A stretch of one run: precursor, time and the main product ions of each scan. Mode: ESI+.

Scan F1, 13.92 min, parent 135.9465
over 50%: [104.019, 113.965, 114.032]
10 to 50%: [84.945, 87.909, 98.989, 116.032, 117.935, 119.954, 130.959]

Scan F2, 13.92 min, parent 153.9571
over 50%: [113.965, 130.966, 148.978]
10 to 50%: [114.034, 120.961, 121.020, 131.975, 133.050, 138.966, 142.965]

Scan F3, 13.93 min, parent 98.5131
over 50%: [87.005, 96.010]
10 to 50%: [78.000]
up to 10%: [79.018, 82.998, 86.006, 88.006, 88.026, 95.012, 97.010]

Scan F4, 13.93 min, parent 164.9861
over 50%: [84.961]
10 to 50%: [122.963, 125.987, 128.972, 131.004, 143.995, 146.973, 156.958, 162.012, 164.989]

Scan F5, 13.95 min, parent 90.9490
over 50%: [87.007, 88.023]
10 to 50%: [77.011, 79.000, 79.020, 88.005]

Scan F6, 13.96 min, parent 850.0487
over 50%: [808.002]
10 to 50%: [809.006, 850.049]
up to 10%: [212.919, 246.922, 618.767, 675.982, 696.380, 710.358, 810.023]

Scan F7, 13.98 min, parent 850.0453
over 50%: [807.997]
10 to 50%: [227.924, 299.927, 809.001, 850.045]
up to 10%: [245.935, 339.937, 431.946, 563.973, 810.055]

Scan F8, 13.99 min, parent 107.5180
over 50%: [87.005, 93.022]
10 to 50%: [82.997, 84.016, 86.006, 95.012, 97.011, 105.038]
up to 10%: [82.979, 88.929]

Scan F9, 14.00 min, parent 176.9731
over 50%: [131.002, 149.013, 167.024]
10 to 50%: [86.977, 100.991, 125.009, 128.954, 135.947, 158.962, 176.970]

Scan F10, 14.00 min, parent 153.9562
over 50%: [113.964]
10 to 50%: [112.030, 121.036, 131.974, 132.923, 136.934, 148.981]
up to 10%: [98.023, 114.942, 138.954]

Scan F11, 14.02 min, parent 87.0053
over 50%: [87.005]
10 to 50%: [82.984]

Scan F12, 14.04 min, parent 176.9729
over 50%: [131.003, 149.012]
10 to 50%: [101.964, 115.983, 128.950, 135.946, 146.962, 155.028, 164.987, 167.023]

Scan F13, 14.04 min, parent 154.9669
over 50%: [113.961]
10 to 50%: [95.086, 113.941, 114.031, 126.956, 131.974, 133.955, 140.953, 141.953, 144.968]

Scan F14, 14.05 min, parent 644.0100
over 50%: [644.011]
10 to 50%: [441.006]
up to 10%: [294.909, 338.231, 396.261, 432.697, 480.911, 520.453, 538.446, 539.820]

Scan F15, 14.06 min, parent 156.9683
over 50%: [128.951]
10 to 50%: [89.942, 93.022, 96.088, 115.944, 117.936, 125.004, 135.948, 144.968, 153.958]

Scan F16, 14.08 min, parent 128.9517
over 50%: [128.953]
10 to 50%: [87.005]
up to 10%: [88.017, 89.943, 97.008, 103.042, 106.012, 113.922, 118.944, 118.963]

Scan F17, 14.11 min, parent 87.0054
over 50%: [84.017]
10 to 50%: [75.013, 79.000]
up to 10%: [87.002]

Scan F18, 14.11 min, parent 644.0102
over 50%: [644.011]
10 to 50%: [234.921]
up to 10%: [186.080, 194.942, 497.245, 517.730, 520.870, 531.796, 538.809, 540.096]

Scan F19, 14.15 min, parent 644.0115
over 50%: [644.008]
10 to 50%: [252.972, 253.822, 308.338, 374.031, 381.862, 513.878, 532.760, 544.719, 566.946]

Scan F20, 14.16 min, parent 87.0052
over 50%: [84.018]
10 to 50%: [77.002, 82.513]

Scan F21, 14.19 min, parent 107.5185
over 50%: [93.021]
10 to 50%: [84.017, 86.009, 87.007, 88.933, 89.940, 90.903, 96.010, 97.015, 105.007]

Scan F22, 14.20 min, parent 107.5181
over 50%: [93.021]
10 to 50%: [86.007, 87.006, 95.013, 96.011]
up to 10%: [75.014, 97.012, 103.028, 105.014, 105.031]

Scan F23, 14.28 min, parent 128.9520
over 50%: [128.953]
10 to 50%: [78.997, 83.087, 84.958, 88.969, 98.936, 118.963, 119.015, 126.046]
up to 10%: [90.946]

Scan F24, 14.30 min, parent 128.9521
over 50%: [128.952]
10 to 50%: [86.966, 89.941, 117.004, 118.038]
up to 10%: [78.001, 84.961, 87.923, 88.971, 126.045]

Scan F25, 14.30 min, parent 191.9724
over 50%: [123.965, 164.986]
10 to 50%: [116.966, 121.965, 133.961, 146.974, 148.990, 149.954, 163.973, 164.946]

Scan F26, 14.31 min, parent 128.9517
over 50%: [128.952]
10 to 50%: [102.091, 105.021, 106.956]
up to 10%: [82.066, 104.032, 111.972, 113.062, 119.016, 126.051]

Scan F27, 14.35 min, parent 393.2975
over 50%: [393.296]
10 to 50%: [150.036, 295.941, 309.933, 312.921, 347.188, 357.216, 367.210, 370.210, 377.956]

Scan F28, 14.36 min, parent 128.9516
over 50%: [128.952]
10 to 50%: [88.971, 90.948, 92.907, 93.021, 96.025, 104.964, 111.048, 118.949, 125.964]

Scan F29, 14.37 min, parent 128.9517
over 50%: [78.998, 82.941, 83.085, 88.931, 101.071, 107.025, 114.978, 119.030, 120.987, 128.951]

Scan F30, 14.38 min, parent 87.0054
over 50%: [84.016]
10 to 50%: [78.003]

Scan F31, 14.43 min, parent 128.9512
over 50%: [128.952]
10 to 50%: [82.065, 84.960, 85.066, 86.962, 88.982, 98.040, 101.057, 110.980, 111.043]

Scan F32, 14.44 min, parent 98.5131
over 50%: [87.005, 96.011]
10 to 50%: [78.000, 82.998, 97.006]
up to 10%: [79.943, 86.008, 88.005, 95.011, 95.032]

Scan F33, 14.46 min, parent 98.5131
over 50%: [87.006, 96.011]
10 to 50%: [78.000, 90.949]
up to 10%: [79.986, 86.971, 88.002, 88.023]

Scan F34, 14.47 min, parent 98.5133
over 50%: [87.005]
10 to 50%: [96.012]
up to 10%: [77.993, 78.001, 80.938, 80.993, 82.998, 86.007, 88.004, 96.092]

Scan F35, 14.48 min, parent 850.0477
over 50%: [807.999]
10 to 50%: [809.006, 850.045]
up to 10%: [245.937, 378.010, 543.962, 655.982, 675.982, 709.026, 808.076]

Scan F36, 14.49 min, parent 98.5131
over 50%: [87.004, 96.010]
10 to 50%: [77.999]
up to 10%: [79.019, 83.000, 95.013, 97.006]

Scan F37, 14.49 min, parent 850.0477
over 50%: [808.000]
10 to 50%: [809.005, 850.044]
up to 10%: [175.990, 234.965, 259.944, 369.964, 543.948, 602.720, 809.996]

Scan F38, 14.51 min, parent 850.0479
over 50%: [808.000]
10 to 50%: [809.001, 850.049]
up to 10%: [154.028, 176.989, 299.928, 319.936, 359.950, 628.327, 635.970]

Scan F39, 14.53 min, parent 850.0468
over 50%: [807.998]
10 to 50%: [675.982, 809.009, 850.056]
up to 10%: [165.944, 212.916, 216.959, 243.944, 563.962, 736.283]

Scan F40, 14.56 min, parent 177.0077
over 50%: [131.004, 149.014, 177.008]
10 to 50%: [128.956, 132.003, 146.965, 148.980, 150.019, 158.965, 167.026]

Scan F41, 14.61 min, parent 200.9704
over 50%: [128.952, 158.963]
10 to 50%: [88.970, 117.936, 125.958, 135.946, 146.962, 159.969, 176.969, 176.989]

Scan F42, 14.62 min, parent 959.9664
over 50%: [957.987]
10 to 50%: [282.890, 353.912, 547.283, 578.327, 688.772, 754.780, 764.620, 785.757, 790.001]

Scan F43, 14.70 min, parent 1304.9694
over 50%: [701.959]
10 to 50%: [307.927, 582.013, 590.322, 599.939, 681.958, 683.946, 703.942, 922.010, 1304.988]

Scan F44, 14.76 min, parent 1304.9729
over 50%: [701.963]
10 to 50%: [311.003, 582.016, 619.941, 681.946, 683.950, 703.968, 704.956, 711.960, 713.943]

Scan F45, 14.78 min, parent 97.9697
over 50%: [87.005, 96.011]
10 to 50%: [77.999, 82.997]
up to 10%: [78.986, 80.014, 86.005, 87.048, 88.025]

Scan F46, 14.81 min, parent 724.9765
over 50%: [701.959]
10 to 50%: [519.992, 561.227, 644.944, 681.965, 683.975, 703.953, 704.963, 711.978, 724.976]

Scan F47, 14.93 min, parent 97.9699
over 50%: [87.005]
10 to 50%: [78.000, 78.985, 96.012]

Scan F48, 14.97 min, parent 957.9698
over 50%: [826.024, 865.965, 955.938]
10 to 50%: [917.161]

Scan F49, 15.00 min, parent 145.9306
over 50%: [121.966]
10 to 50%: [84.948, 84.959, 85.029, 103.956, 105.035, 128.954, 138.997]
up to 10%: [127.937, 135.950]

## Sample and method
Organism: Mus musculus
MS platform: maXis 4G
Dose: 10x dilution
Material: portal vein blood plasma
Extract: methanol
Setting: germ-free
Data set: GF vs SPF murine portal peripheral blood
